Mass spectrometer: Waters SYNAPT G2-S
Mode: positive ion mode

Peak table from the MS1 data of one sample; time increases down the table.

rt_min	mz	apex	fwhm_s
1.77	78.977	1.8e2	7
1.77	145.029	1.4e2	9
1.79	118.080	2.0e2	7
1.79	174.144	1.7e2	17
1.79	184.881	1.6e2	17
1.79	86.011	1.4e2	6
1.79	223.906	1.4e2	19
1.79	179.985	1.3e2	12
1.79	96.964	8.4e1	8
1.79	382.282	6.9e1	8
1.81	103.949	1.6e2	17
1.83	184.989	4.1e2	8
1.83	181.928	2.8e2	37
1.83	173.074	2.3e2	21
1.83	86.946	1.8e2	21
1.83	183.957	1.6e2	13
1.83	127.950	1.2e2	19
1.85	194.114	3.9e2	7
1.85	182.958	3.2e2	13
1.85	139.958	3.0e2	11
1.85	219.051	2.1e2	7
1.85	124.987	7.8e1	13
1.87	154.976	2.8e2	19
1.87	284.237	2.1e2	14
1.87	189.933	1.4e2	9
1.88	114.962	2.7e2	8
1.88	131.078	2.5e2	7
1.88	110.003	2.0e2	9
1.88	284.292	1.9e2	14
1.88	135.110	1.5e2	7
1.88	140.990	1.4e2	9
1.93	95.966	3.6e2	10
1.93	116.969	3.0e2	11
1.93	140.995	2.3e2	29
1.93	317.053	1.2e2	10
1.95	161.006	2.7e2	12
1.95	133.059	1.6e2	15
1.95	260.937	1.6e2	9
1.95	191.914	1.4e2	21
1.96	142.959	3.3e2	10
1.96	120.005	1.3e2	16
1.96	112.949	1.0e2	12
1.98	149.018	2.6e2	27
1.98	192.935	2.3e2	14
1.98	201.883	2.0e2	15
1.98	135.985	1.2e2	17
2.00	200.141	4.3e2	5
2.00	94.958	2.7e2	7
2.00	161.092	2.0e2	11
2.00	152.975	1.8e2	15
2.00	181.982	1.3e2	10
2.00	182.127	8.5e1	9
2.00	116.020	6.8e1	9
2.02	183.108	3.8e2	26
2.02	134.936	3.3e2	5
2.02	293.108	1.8e2	13
2.02	124.950	1.6e2	11
2.02	86.012	1.4e2	17
2.02	175.108	1.3e2	9
2.02	138.958	1.2e2	19
2.03	102.006	3.5e2	22
2.03	219.053	1.8e2	10
2.03	114.965	1.3e2	8
2.03	204.113	1.2e2	15
2.03	161.126	8.3e1	7
2.03	383.264	8.3e1	7
2.05	312.329	3.0e2	8
2.05	177.943	2.1e2	12
2.05	140.956	1.7e2	12
2.05	145.030	1.6e2	16
2.05	130.961	1.3e2	8
2.07	174.144	2.3e2	8
2.07	179.103	1.1e2	12
2.07	235.166	9.7e1	14
2.12	105.026	3.3e2	8
2.12	250.953	1.3e2	22
2.12	88.946	1.1e2	10
2.12	160.958	8.9e1	14
2.14	112.964	1.9e2	32
2.14	140.063	1.5e2	19
2.16	137.958	4.0e2	17
2.16	197.124	2.8e2	16
2.16	172.129	2.2e2	19
2.16	127.950	1.6e2	10
2.16	145.948	9.3e1	11
2.17	284.235	2.2e2	9
2.17	181.103	2.2e2	14
2.17	143.955	2.1e2	8
2.19	134.936	2.9e2	11
2.21	166.953	2.8e2	17
2.21	184.988	2.6e2	28
2.21	284.294	2.2e2	10
2.21	122.054	1.9e2	33
2.21	78.978	1.8e2	49
2.21	113.933	8.9e1	12
2.23	209.924	4.5e2	27
2.23	126.981	3.0e2	12
2.23	413.272	2.1e2	6
2.23	172.973	1.6e2	24
2.23	174.124	1.5e2	7
